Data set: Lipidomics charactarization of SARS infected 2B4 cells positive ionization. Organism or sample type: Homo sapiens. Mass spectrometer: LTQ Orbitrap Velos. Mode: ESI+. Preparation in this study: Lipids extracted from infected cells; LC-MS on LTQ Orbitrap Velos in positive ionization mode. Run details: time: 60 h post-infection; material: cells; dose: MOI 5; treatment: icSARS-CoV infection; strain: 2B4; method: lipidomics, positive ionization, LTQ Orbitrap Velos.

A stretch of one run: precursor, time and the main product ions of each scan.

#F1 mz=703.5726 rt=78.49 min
184.0055 <100>
339.3194 <3>
340.2080 <5>
364.2371 <20>
365.2390 <18>
685.6329 <22>
695.1508 <3>

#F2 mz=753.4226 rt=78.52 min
340.0919 <9>
361.3573 <24>
362.3226 <17>
364.3108 <19>
365.3026 <14>
379.4289 <41>
392.2922 <91>
393.4130 <100>
735.6257 <31>
736.5351 <16>

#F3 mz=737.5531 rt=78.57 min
184.0520 <28>
263.2172 <100>
301.2646 <15>
475.2894 <12>
601.6467 <17>
613.6216 <26>
663.4846 <42>
702.2181 <14>
719.3674 <21>
720.5164 <33>

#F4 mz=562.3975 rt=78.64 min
175.0930 <13>
280.3110 <27>
307.3490 <14>
388.3735 <18>
503.3653 <21>
520.7546 <14>
526.4836 <31>
544.4382 <100>
545.4614 <72>
551.9214 <18>

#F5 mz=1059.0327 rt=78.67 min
427.0175 <57>
689.8579 <70>
703.8276 <38>
715.8158 <56>
727.4135 <42>
785.8016 <100>
832.7191 <52>
973.7518 <81>
1005.2014 <40>
1040.4874 <97>

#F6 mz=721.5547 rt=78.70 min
184.0077 <100>
184.9551 <10>
469.3478 <5>
580.6431 <11>
595.3680 <52>
597.5560 <6>
606.4423 <31>
661.5521 <11>
703.6682 <16>
704.5773 <12>

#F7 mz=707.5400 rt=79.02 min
184.0217 <100>
185.0449 <21>
186.1079 <4>
453.3079 <3>
581.5486 <4>
583.7033 <3>
584.7935 <2>
592.3951 <3>
689.2424 <4>
690.2304 <4>

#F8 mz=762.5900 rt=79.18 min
184.0265 <100>
185.0353 <30>
186.0852 <11>
378.3557 <5>
577.6108 <11>
621.6242 <4>
719.5897 <2>
744.6818 <3>

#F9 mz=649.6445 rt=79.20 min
211.2306 <14>
225.2186 <23>
239.2827 <26>
253.2440 <16>
309.3574 <19>
337.3866 <15>
381.4526 <15>
393.4816 <29>
631.7095 <100>
632.7006 <93>

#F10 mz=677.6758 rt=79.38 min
184.0741 <45>
253.3032 <39>
325.3260 <61>
337.3125 <53>
375.4129 <58>
393.3819 <100>
617.5433 <39>
621.4258 <60>
659.7177 <80>
660.5433 <67>

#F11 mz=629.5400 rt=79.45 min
267.2879 <6>
271.2505 <12>
289.2237 <8>
341.2837 <100>
342.2709 <45>
343.2542 <23>
345.2674 <28>
346.3660 <4>
555.5864 <5>
611.6279 <4>

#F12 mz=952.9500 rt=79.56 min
605.5966 <55>
607.7136 <73>
649.6751 <14>
651.6928 <13>
653.6662 <14>
671.6757 <15>
685.6670 <15>
698.0112 <29>
868.7012 <16>
935.8752 <100>

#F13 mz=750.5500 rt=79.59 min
361.3409 <15>
364.2460 <100>
365.2355 <6>
387.2339 <47>
390.3002 <55>
392.3290 <25>
609.5099 <14>
626.6505 <6>
707.6547 <5>
732.5311 <25>

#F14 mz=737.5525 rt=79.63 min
184.1074 <45>
263.2335 <100>
519.4280 <17>
596.6136 <16>
611.5050 <17>
613.6166 <28>
663.5223 <52>
695.2249 <22>
719.6069 <25>
720.5751 <21>

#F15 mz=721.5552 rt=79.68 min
183.9995 <100>
184.9957 <17>
580.6932 <5>
595.3566 <34>
596.4205 <5>
597.5029 <10>
606.3795 <62>
661.5629 <26>
703.4223 <8>
704.3173 <24>

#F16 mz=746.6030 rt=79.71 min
184.0309 <100>
184.9249 <3>
605.6609 <81>
606.5930 <2>
703.5161 <10>

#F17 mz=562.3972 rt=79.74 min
279.2861 <9>
340.1447 <14>
464.4494 <13>
475.2565 <14>
503.1727 <19>
514.9529 <15>
527.4052 <11>
544.5519 <100>
545.4464 <16>
551.7042 <22>

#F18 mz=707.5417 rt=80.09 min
184.0084 <100>
185.0722 <20>
186.1233 <4>
267.2448 <4>
566.6096 <6>
580.5103 <5>
581.4423 <5>
583.4505 <5>
592.3998 <12>
689.3732 <8>

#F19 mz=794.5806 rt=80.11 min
183.9923 <81>
457.2361 <16>
495.4725 <35>
521.4779 <63>
523.4494 <92>
537.4777 <15>
549.5704 <56>
614.6962 <25>
653.5762 <100>
735.5773 <71>

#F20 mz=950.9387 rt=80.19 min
565.7405 <17>
603.6065 <47>
605.6285 <100>
631.5630 <13>
649.6423 <24>
651.5500 <17>
691.3138 <15>
866.5168 <11>
932.8058 <53>
933.8672 <61>

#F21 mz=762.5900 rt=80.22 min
184.0207 <100>
185.0268 <22>
186.0861 <12>
378.3715 <9>
505.3623 <3>
577.5775 <16>
621.5745 <5>
719.6190 <3>
744.7195 <4>
745.6872 <3>

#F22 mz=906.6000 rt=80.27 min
577.6301 <33>
579.6220 <37>
604.0804 <32>
605.6058 <100>
606.6581 <45>
607.6472 <55>
633.6671 <54>
637.5200 <26>
770.5261 <29>
821.5589 <74>

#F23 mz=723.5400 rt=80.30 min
364.3097 <15>
365.2961 <7>
577.6203 <8>
599.5629 <100>
600.4982 <6>
625.5734 <11>
663.5406 <6>
664.4630 <19>
705.7971 <14>
706.6017 <7>

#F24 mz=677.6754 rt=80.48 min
155.1362 <16>
309.3812 <35>
375.3799 <24>
617.6091 <37>
621.4554 <60>
631.5475 <15>
642.5663 <16>
659.6677 <82>
660.4988 <100>
661.3104 <27>

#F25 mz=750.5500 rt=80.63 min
359.2316 <10>
361.3131 <20>
364.2348 <100>
365.3830 <17>
387.3126 <41>
390.2318 <72>
392.2599 <45>
609.5899 <15>
707.6242 <5>
732.6005 <38>

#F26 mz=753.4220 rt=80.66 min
361.3846 <36>
362.2880 <31>
364.3251 <10>
365.2490 <12>
379.3652 <31>
392.2666 <100>
393.2986 <81>
612.5530 <25>
735.6642 <32>
736.4822 <27>

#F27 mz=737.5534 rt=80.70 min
184.2377 <19>
263.2299 <100>
453.2930 <10>
491.3746 <12>
601.6570 <19>
613.5629 <13>
663.5182 <28>
719.7417 <24>
720.6549 <12>
737.5515 <76>

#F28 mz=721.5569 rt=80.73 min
184.0195 <100>
185.0842 <22>
483.5047 <7>
579.9883 <6>
595.3701 <43>
596.2278 <9>
597.5613 <10>
606.4288 <36>
661.5665 <21>
704.3848 <21>

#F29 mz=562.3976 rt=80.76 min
278.1909 <36>
279.2284 <38>
290.2665 <41>
294.2505 <35>
339.3596 <32>
461.3258 <38>
527.0405 <39>
544.4481 <100>
545.4246 <84>
546.3492 <33>

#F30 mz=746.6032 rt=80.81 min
184.0169 <100>
605.6059 <73>
703.5075 <11>
704.5212 <2>
728.6735 <2>

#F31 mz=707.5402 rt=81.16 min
184.0279 <100>
185.0488 <13>
186.0405 <2>
561.4635 <5>
581.3591 <5>
649.7158 <3>
681.6172 <4>
689.5951 <17>
690.6486 <3>
707.5376 <20>

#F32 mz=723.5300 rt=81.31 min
249.2088 <9>
359.2737 <9>
364.3677 <13>
365.2817 <20>
597.4232 <7>
599.6133 <100>
600.3049 <7>
625.6155 <9>
705.4342 <11>
706.4563 <10>

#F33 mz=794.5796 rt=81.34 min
184.0511 <66>
495.5064 <16>
521.5378 <35>
523.4200 <74>
535.5092 <14>
549.5474 <44>
577.5655 <15>
614.7455 <20>
653.6148 <100>
735.5459 <50>

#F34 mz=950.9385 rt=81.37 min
427.2712 <11>
603.6939 <16>
605.5540 <100>
649.6038 <14>
651.5352 <30>
663.7045 <12>
691.6026 <44>
865.8062 <15>
869.7445 <16>
933.8189 <72>

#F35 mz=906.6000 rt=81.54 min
579.5953 <30>
604.7426 <24>
605.5834 <100>
606.6586 <33>
607.6713 <84>
633.7084 <26>
646.6076 <18>
821.6368 <15>
847.7488 <21>
889.7886 <32>

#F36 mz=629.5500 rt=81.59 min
175.1637 <4>
267.2302 <6>
271.2939 <10>
289.2537 <10>
327.3224 <4>
341.2973 <100>
342.2736 <32>
343.2639 <22>
345.2863 <26>
612.5230 <3>

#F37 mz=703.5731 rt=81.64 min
184.0427 <100>
339.3721 <4>
340.3551 <3>
364.2641 <18>
365.3105 <15>
605.4835 <2>
685.6229 <17>

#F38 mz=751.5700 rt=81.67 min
277.2805 <37>
364.2746 <82>
365.2933 <100>
387.2242 <33>
388.3356 <50>
390.3481 <52>
391.3602 <42>
392.2392 <32>
627.6875 <49>
733.5612 <49>

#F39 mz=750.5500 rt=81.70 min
359.3952 <7>
361.2473 <14>
364.2542 <100>
365.2814 <6>
387.3136 <44>
390.2759 <73>
392.3687 <28>
609.6781 <17>
626.5620 <8>
732.5796 <20>

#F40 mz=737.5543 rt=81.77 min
184.0828 <16>
263.2584 <100>
475.6561 <15>
505.0175 <11>
520.2687 <13>
601.6732 <28>
613.6223 <16>
663.5114 <28>
719.8829 <51>
720.7952 <19>

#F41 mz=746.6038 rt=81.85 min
183.9887 <100>
184.9929 <4>
482.3469 <3>
605.5637 <86>
606.6116 <2>
703.4797 <10>
704.6109 <2>

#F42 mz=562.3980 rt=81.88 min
162.1052 <21>
253.0800 <15>
363.3381 <20>
415.2443 <20>
461.3947 <27>
498.5125 <28>
500.7990 <23>
502.7303 <24>
544.3427 <100>
545.2698 <39>

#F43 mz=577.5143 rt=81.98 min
135.1512 <3>
237.2415 <3>
239.2522 <21>
247.1765 <8>
265.1884 <26>
313.3259 <4>
321.2253 <8>
503.5251 <7>
568.8405 <5>
577.5110 <100>

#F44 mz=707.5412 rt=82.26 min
184.0216 <100>
184.9892 <23>
351.4339 <3>
483.8597 <3>
533.6497 <3>
561.4006 <3>
581.4102 <6>
592.5068 <4>
622.6855 <3>
652.9168 <2>

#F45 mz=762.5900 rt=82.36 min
184.0104 <100>
185.0051 <25>
186.1613 <8>
378.2587 <4>
577.6089 <22>
621.5314 <2>
662.4969 <2>
703.7661 <2>
719.3019 <3>

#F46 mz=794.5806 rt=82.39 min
184.0422 <61>
495.4766 <24>
521.5800 <32>
523.5506 <82>
535.4562 <14>
537.6236 <14>
549.4648 <47>
653.6337 <100>
735.5949 <67>
777.7012 <25>

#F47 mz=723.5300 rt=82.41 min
184.1426 <5>
359.3589 <6>
360.3005 <9>
364.3500 <13>
365.3253 <11>
577.6340 <4>
599.5735 <100>
664.6257 <8>
705.5505 <6>
706.5621 <20>

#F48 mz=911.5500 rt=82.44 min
283.0518 <30>
627.3923 <5>
629.5717 <19>
649.6298 <8>
650.5604 <11>
651.5641 <100>
652.5185 <3>
669.6881 <3>

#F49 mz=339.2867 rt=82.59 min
95.0410 <16>
97.1173 <15>
121.0551 <22>
135.0932 <36>
163.1596 <17>
247.1951 <51>
265.2336 <100>
304.2736 <25>
321.2417 <40>
322.3907 <57>

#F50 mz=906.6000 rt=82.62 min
287.1937 <17>
578.5691 <21>
603.7323 <16>
605.6907 <100>
606.6344 <31>
607.6608 <60>
633.6422 <23>
646.6372 <18>
821.6609 <21>
889.6331 <35>

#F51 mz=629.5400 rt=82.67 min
187.1496 <4>
203.0747 <3>
267.2015 <3>
271.2329 <9>
289.2797 <5>
341.2851 <100>
342.2692 <42>
343.2854 <24>
345.2368 <24>
555.5928 <3>

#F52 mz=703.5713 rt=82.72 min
184.0180 <100>
339.3237 <4>
340.3050 <7>
364.2242 <16>
365.2740 <14>
685.5722 <18>
695.0971 <4>
703.5726 <6>

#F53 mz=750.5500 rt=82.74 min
184.1030 <6>
361.2845 <16>
364.2499 <100>
365.1957 <5>
387.2427 <57>
390.2415 <74>
392.3240 <27>
609.5895 <19>
626.5879 <8>
732.6315 <32>

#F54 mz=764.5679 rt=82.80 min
184.0235 <25>
331.3127 <6>
378.3632 <21>
387.3349 <12>
401.3203 <6>
493.5139 <27>
579.5957 <12>
623.5134 <100>
705.6154 <24>
746.6328 <19>

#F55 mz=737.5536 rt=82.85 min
186.1665 <14>
263.2906 <100>
475.4280 <12>
591.5624 <11>
601.3397 <12>
613.5660 <33>
663.6122 <20>
664.6699 <11>
719.7814 <22>
720.5104 <15>

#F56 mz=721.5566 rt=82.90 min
184.0978 <100>
185.0842 <16>
580.5717 <11>
595.3585 <78>
596.4282 <12>
597.5619 <18>
606.4930 <57>
661.5743 <27>
703.6337 <17>
704.5212 <20>

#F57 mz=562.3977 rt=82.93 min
154.8424 <26>
290.1057 <33>
418.1632 <24>
464.3008 <30>
475.5106 <25>
502.5081 <55>
526.7281 <22>
527.4436 <23>
544.6445 <100>
545.4736 <74>

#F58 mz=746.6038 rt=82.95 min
184.0046 <100>
605.5475 <86>
606.4482 <4>
703.4311 <14>
704.5717 <3>
729.5212 <3>

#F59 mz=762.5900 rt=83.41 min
183.9856 <100>
184.9631 <27>
186.0016 <10>
378.3444 <5>
523.7489 <2>
577.5906 <19>
621.5629 <3>
719.6123 <3>
744.5285 <4>

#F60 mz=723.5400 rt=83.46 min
359.2932 <12>
364.2657 <19>
365.2864 <22>
577.6281 <14>
599.5642 <100>
600.8860 <16>
625.6544 <19>
664.4737 <15>
705.6649 <26>
706.4799 <21>
